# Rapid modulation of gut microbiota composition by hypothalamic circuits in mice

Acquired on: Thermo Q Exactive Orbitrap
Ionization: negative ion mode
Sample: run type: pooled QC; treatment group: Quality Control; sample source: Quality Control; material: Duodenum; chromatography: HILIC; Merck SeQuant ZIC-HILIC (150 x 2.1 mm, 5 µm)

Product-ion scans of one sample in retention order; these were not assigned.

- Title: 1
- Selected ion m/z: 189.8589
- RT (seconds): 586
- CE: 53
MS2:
(61.988,999)
(91.992,71)
(143.866,737)
(161.877,521)
(189.859,70)

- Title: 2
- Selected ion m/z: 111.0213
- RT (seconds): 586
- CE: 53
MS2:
(57.064,221)
(66.075,184)
(78.960,194)
(91.993,265)
(111.022,999)

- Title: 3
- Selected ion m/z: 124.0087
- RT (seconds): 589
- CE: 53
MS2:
(79.958,359)
(80.966,999)
(124.009,117)

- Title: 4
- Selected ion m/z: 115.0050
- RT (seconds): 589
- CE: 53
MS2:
(71.014,999)
(79.012,382)
(87.895,357)
(91.990,983)

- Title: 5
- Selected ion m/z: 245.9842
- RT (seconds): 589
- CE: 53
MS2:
(55.315,26)
(61.988,999)
(63.615,24)
(82.578,23)
(89.580,26)
(91.993,31)

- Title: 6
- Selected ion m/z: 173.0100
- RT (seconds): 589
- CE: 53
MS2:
(61.987,139)
(65.330,134)
(66.263,137)
(66.307,136)
(72.733,146)
(76.156,140)
(76.500,146)
(77.635,148)
(89.615,144)
(91.989,229)
(124.225,148)
(154.949,999)

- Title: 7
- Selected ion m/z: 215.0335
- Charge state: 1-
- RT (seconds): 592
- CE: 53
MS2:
(76.100,434)
(91.988,507)
(91.993,518)
(201.112,498)
(215.034,999)

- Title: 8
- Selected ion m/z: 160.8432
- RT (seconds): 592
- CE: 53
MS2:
(71.014,155)
(85.030,212)
(91.990,255)
(96.021,86)
(126.987,96)
(146.944,118)
(152.948,89)
(160.843,999)

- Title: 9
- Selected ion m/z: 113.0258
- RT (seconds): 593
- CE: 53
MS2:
(68.996,999)
(85.030,33)

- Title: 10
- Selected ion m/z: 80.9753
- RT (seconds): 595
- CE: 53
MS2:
(56.972,998)
(76.032,999)

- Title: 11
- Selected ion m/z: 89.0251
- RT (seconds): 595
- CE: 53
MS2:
(52.477,20)
(56.722,20)
(59.009,19)
(66.691,20)
(71.014,26)
(89.025,999)

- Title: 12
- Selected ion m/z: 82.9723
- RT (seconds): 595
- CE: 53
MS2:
(66.959,999)
(75.914,128)

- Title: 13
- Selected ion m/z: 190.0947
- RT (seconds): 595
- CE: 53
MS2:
(75.013,332)
(91.993,243)
(99.056,354)
(107.942,164)
(127.078,854)
(166.794,155)
(172.071,575)
(190.095,999)

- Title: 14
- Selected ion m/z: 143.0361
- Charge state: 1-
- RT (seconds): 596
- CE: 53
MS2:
(55.471,331)
(58.693,481)
(91.987,404)
(91.992,999)
(116.613,407)

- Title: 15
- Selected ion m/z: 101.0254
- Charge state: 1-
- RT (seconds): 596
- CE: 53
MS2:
(59.021,752)
(59.675,817)
(63.771,766)
(70.826,863)
(75.826,679)
(80.800,708)
(91.990,999)
(94.575,763)

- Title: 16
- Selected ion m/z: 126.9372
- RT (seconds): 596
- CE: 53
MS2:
(61.930,92)
(82.946,999)
(91.990,113)

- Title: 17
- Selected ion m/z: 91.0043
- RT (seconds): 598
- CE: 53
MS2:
(54.047,694)
(59.047,846)
(60.093,668)
(61.985,829)
(70.893,941)
(72.088,850)
(72.971,815)
(76.995,865)
(78.938,955)
(78.975,829)
(81.047,798)
(81.110,999)

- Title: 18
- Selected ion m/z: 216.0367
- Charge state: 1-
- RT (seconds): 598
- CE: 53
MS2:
(56.909,516)
(91.117,566)
(91.990,999)
(149.904,823)
(214.056,670)

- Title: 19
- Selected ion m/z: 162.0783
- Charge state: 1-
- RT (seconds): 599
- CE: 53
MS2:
(80.299,672)
(91.991,999)
(93.652,485)
(94.524,547)
(94.998,506)
(121.673,561)
(123.719,547)
(124.791,585)

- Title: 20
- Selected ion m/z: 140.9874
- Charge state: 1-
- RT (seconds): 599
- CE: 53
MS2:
(51.426,826)
(56.870,891)
(57.487,889)
(57.921,779)
(62.455,870)
(63.546,999)
(134.190,972)

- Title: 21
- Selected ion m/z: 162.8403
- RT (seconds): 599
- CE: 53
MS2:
(71.742,93)
(90.675,94)
(91.994,338)
(159.931,115)
(162.840,999)

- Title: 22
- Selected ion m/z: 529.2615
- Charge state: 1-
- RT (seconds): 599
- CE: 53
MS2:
(50.923,199)
(62.030,214)
(73.041,231)
(74.025,220)
(91.989,262)
(91.993,378)
(96.010,405)
(101.073,332)
(140.970,241)
(200.141,386)
(361.405,244)
(433.958,253)
(529.264,999)

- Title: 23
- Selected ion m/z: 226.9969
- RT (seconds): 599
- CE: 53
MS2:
(50.961,599)
(67.969,784)
(69.064,742)
(91.993,999)
(112.989,783)

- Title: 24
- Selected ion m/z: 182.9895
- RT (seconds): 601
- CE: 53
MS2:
(68.996,999)
(112.987,216)

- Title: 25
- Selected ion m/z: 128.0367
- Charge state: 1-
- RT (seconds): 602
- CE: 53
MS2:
(58.625,50)
(64.136,52)
(68.727,48)
(91.990,107)
(97.376,49)
(128.037,999)

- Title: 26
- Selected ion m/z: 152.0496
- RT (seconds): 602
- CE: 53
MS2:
(55.269,558)
(91.992,999)
(110.302,551)
(120.732,629)

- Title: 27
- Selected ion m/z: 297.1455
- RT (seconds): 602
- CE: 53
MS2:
(57.084,274)
(60.077,280)
(65.894,270)
(68.996,999)
(76.033,272)
(83.907,298)
(91.992,761)
(96.961,373)
(153.918,304)

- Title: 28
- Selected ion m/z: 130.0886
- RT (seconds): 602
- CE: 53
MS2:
(54.749,379)
(59.541,361)
(62.027,410)
(71.566,407)
(96.817,506)
(115.412,528)
(118.881,442)
(130.089,999)

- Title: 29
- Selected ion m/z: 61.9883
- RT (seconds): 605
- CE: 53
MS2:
(61.988,999)

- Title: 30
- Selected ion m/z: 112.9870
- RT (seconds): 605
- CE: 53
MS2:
(61.050,12)
(68.955,11)
(68.996,999)
(91.990,19)
(112.987,34)

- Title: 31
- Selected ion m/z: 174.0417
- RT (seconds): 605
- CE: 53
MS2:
(73.007,135)
(76.083,130)
(86.026,468)
(87.064,137)
(91.990,360)
(95.047,165)
(114.021,999)
(174.042,174)

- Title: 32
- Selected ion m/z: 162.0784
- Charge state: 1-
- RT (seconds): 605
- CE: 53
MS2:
(54.510,668)
(62.391,719)
(91.989,999)
(103.676,977)
(117.705,781)

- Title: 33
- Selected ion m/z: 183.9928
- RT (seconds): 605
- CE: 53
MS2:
(68.996,999)
(69.999,591)
(84.868,204)
(91.991,327)
(113.991,332)

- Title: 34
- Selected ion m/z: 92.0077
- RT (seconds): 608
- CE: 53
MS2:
(59.605,945)
(70.066,874)
(73.623,999)
(73.910,853)

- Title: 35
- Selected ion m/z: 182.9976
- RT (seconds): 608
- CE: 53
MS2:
(68.996,999)
(80.966,24)
(101.026,29)
(112.987,250)

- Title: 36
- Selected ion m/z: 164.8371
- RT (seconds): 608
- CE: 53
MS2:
(53.933,241)
(65.999,304)
(91.993,451)
(130.146,280)
(164.837,999)

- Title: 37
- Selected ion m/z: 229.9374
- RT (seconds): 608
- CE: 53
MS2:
(66.909,119)
(68.996,999)
(69.999,398)
(97.932,410)
(104.928,125)
(112.987,180)
(113.990,242)
(181.790,179)

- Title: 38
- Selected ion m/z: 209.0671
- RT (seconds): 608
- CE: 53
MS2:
(55.081,812)
(59.356,765)
(77.218,999)
(91.991,980)

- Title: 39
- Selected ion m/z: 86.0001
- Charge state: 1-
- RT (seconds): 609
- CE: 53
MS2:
(50.189,132)
(53.455,121)
(54.572,109)
(75.606,140)
(75.946,119)
(86.000,999)

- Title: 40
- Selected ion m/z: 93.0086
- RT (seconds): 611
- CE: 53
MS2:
(53.088,305)
(55.677,358)
(65.015,859)
(86.322,424)
(93.010,999)

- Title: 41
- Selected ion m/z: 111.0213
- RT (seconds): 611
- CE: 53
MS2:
(60.958,80)
(84.025,104)
(100.294,109)
(111.021,999)

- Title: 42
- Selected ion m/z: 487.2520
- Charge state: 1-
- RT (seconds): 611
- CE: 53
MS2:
(60.009,245)
(73.041,423)
(83.098,243)
(84.896,249)
(91.990,366)
(129.105,930)
(186.127,550)
(349.922,299)
(463.912,310)
(484.000,376)
(487.255,999)

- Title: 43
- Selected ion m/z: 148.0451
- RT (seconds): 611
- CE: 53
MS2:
(52.944,418)
(68.073,379)
(85.316,418)
(91.990,999)
(95.726,410)
(107.389,426)
(108.708,420)
(109.248,402)
(118.164,408)

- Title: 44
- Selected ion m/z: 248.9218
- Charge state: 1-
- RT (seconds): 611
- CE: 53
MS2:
(61.988,332)
(91.993,417)
(99.927,999)
(134.051,216)

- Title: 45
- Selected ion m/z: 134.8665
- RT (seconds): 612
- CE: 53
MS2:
(65.014,161)
(75.009,314)
(77.914,156)
(89.025,261)
(90.925,99)
(91.992,107)
(92.026,732)
(134.867,999)

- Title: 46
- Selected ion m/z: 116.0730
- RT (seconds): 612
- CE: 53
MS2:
(50.538,315)
(91.991,551)
(96.761,361)
(98.191,383)
(116.073,999)

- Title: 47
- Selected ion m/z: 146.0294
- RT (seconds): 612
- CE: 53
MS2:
(51.071,627)
(58.030,608)
(91.990,999)
(125.125,820)

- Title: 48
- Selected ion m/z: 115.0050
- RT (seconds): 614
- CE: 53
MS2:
(52.018,410)
(71.014,999)
(77.095,556)
(91.986,502)
(91.992,717)

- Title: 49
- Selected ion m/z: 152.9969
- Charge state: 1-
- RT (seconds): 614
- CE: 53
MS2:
(54.903,26)
(78.959,999)
(91.991,47)
(152.997,221)

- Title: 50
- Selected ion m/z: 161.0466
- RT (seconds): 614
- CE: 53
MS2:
(61.007,468)
(85.030,660)
(91.990,999)

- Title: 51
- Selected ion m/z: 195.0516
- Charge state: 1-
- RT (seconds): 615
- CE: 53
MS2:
(58.438,333)
(59.014,598)
(61.341,352)
(67.901,352)
(68.861,350)
(83.819,428)
(90.288,447)
(91.992,999)

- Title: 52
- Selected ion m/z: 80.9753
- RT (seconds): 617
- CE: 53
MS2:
(52.023,999)

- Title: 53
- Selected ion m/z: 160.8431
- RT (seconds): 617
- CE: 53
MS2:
(50.933,40)
(56.018,43)
(76.922,51)
(160.843,999)

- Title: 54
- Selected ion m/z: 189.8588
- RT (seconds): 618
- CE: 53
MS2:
(54.952,94)
(61.988,999)
(91.992,315)
(105.967,134)
(123.056,105)
(143.867,729)
(161.877,332)

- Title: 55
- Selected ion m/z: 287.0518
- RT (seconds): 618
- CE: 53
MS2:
(61.907,144)
(80.111,148)
(111.021,999)
(180.995,167)
(260.981,155)

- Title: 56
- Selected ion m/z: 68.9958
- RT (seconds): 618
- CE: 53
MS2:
(55.625,907)
(65.381,999)

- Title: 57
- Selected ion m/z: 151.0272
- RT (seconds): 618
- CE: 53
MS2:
(59.014,199)
(62.891,220)
(91.989,266)
(108.022,747)
(151.027,999)

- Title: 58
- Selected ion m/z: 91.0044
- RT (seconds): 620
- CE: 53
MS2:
(50.494,991)
(54.347,999)
(54.763,835)

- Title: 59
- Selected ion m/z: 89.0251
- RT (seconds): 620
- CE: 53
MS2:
(59.068,22)
(60.079,19)
(71.014,29)
(89.025,999)

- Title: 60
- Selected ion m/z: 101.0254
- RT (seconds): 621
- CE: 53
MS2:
(57.034,214)
(84.952,999)
(91.992,613)

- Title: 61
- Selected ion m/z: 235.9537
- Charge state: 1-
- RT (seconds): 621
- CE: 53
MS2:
(53.812,24)
(55.111,24)
(61.988,999)
(62.777,29)
(91.439,24)
(197.009,31)

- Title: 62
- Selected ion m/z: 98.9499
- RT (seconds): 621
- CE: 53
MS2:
(50.724,23)
(82.955,256)
(91.993,37)
(98.950,999)

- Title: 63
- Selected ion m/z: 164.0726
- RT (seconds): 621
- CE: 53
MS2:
(70.029,530)
(72.009,999)
(91.991,713)
(93.989,577)
(119.090,693)
(147.046,807)
(164.072,713)

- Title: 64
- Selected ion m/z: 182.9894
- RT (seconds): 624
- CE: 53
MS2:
(68.996,999)
(112.987,259)

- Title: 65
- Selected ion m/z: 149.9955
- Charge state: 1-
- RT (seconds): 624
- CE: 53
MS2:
(50.123,431)
(52.449,428)
(53.595,494)
(58.427,395)
(61.242,404)
(62.531,507)
(66.762,466)
(81.570,441)
(91.992,790)
(112.781,542)
(145.451,508)
(149.996,999)

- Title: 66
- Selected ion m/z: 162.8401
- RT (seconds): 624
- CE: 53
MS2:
(52.923,158)
(55.901,163)
(91.991,312)
(112.865,167)
(130.021,213)
(162.840,999)

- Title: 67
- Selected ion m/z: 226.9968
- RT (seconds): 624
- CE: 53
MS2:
(51.533,339)
(52.803,420)
(58.528,419)
(71.014,845)
(91.793,453)
(91.992,999)
(112.990,677)
(147.580,487)
(148.435,505)
(199.271,500)

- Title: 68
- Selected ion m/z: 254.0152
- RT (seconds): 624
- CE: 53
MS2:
(61.988,999)
(63.936,47)
(84.882,42)
(206.119,46)

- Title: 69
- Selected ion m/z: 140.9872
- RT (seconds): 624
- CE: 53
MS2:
(50.301,660)
(86.108,712)
(91.993,999)

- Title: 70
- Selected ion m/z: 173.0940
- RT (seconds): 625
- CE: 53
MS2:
(66.932,79)
(67.880,78)
(76.970,197)
(94.981,115)
(154.949,999)
(173.094,93)

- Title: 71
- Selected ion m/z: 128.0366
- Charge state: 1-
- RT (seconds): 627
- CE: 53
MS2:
(55.019,59)
(86.715,113)
(90.559,64)
(91.992,248)
(97.532,74)
(128.037,999)

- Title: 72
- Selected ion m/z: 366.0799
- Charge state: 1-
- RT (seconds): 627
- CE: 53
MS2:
(74.025,242)
(84.045,169)
(91.990,336)
(91.995,173)
(99.058,209)
(109.888,206)
(128.037,216)
(143.048,653)
(253.247,202)
(348.179,177)
(366.079,999)

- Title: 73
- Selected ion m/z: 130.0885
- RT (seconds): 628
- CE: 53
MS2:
(51.064,248)
(55.982,289)
(61.988,999)
(71.961,292)
(91.990,851)
(106.903,354)
(130.089,678)

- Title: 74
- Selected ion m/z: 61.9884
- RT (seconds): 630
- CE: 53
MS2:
(61.988,999)

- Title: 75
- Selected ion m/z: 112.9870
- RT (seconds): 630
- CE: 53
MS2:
(61.271,10)
(67.433,11)
(68.996,999)
(111.230,12)
(112.987,34)

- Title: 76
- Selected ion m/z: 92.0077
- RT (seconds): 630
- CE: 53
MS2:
(53.525,868)
(54.207,999)
(57.649,996)
(70.689,951)
(70.895,954)
(84.963,885)

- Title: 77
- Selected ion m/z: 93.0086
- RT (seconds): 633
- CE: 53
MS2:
(55.140,341)
(56.793,379)
(62.730,315)
(65.014,398)
(77.385,355)
(93.010,999)

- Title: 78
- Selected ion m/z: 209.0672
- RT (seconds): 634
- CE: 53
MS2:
(55.028,639)
(91.993,999)
(116.950,697)
(131.036,770)
(206.062,782)

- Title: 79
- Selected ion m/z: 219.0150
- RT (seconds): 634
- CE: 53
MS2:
(68.996,131)
(71.014,78)
(76.970,180)
(91.991,117)
(93.011,67)
(112.989,91)
(154.949,999)
(172.959,173)

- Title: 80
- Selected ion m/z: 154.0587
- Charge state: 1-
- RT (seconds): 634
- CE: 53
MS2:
(74.162,906)
(83.245,850)
(109.758,858)
(129.398,999)

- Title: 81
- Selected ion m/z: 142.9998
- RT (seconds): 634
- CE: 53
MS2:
(74.533,668)
(88.574,725)
(91.461,638)
(91.991,999)

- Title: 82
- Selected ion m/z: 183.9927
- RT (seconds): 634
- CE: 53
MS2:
(59.075,158)
(68.996,999)
(69.999,506)
(91.992,274)
(145.141,168)

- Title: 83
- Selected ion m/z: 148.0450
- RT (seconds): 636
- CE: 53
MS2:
(91.992,999)
(113.149,779)
(130.232,759)
(130.375,671)

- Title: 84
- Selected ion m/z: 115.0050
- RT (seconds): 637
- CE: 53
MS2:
(59.682,308)
(63.621,321)
(71.014,600)
(90.498,393)
(91.991,999)

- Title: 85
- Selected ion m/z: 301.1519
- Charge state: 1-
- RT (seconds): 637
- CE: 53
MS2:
(74.025,547)
(91.992,906)
(101.073,999)
(131.960,461)
(301.153,755)

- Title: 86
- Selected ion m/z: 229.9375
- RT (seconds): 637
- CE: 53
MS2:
(68.996,999)
(69.999,367)
(91.989,167)
(91.994,145)
(97.932,149)
(105.077,106)
(112.987,149)
(205.209,119)

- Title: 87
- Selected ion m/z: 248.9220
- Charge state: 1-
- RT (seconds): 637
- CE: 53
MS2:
(61.989,250)
(80.167,262)
(99.927,999)
(115.393,284)
(211.083,240)

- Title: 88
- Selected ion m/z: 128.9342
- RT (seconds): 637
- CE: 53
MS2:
(52.402,213)
(53.119,221)
(75.456,371)
(84.944,999)
(91.544,264)

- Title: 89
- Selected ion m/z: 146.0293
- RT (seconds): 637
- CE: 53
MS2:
(62.980,355)
(71.350,436)
(91.767,439)
(91.991,999)

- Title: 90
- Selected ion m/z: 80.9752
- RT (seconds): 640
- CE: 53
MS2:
(50.472,989)
(60.409,999)
(67.063,874)

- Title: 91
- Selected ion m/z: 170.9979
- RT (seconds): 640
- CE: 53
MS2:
(59.014,57)
(67.017,28)
(80.966,999)
(81.099,30)
(91.990,67)
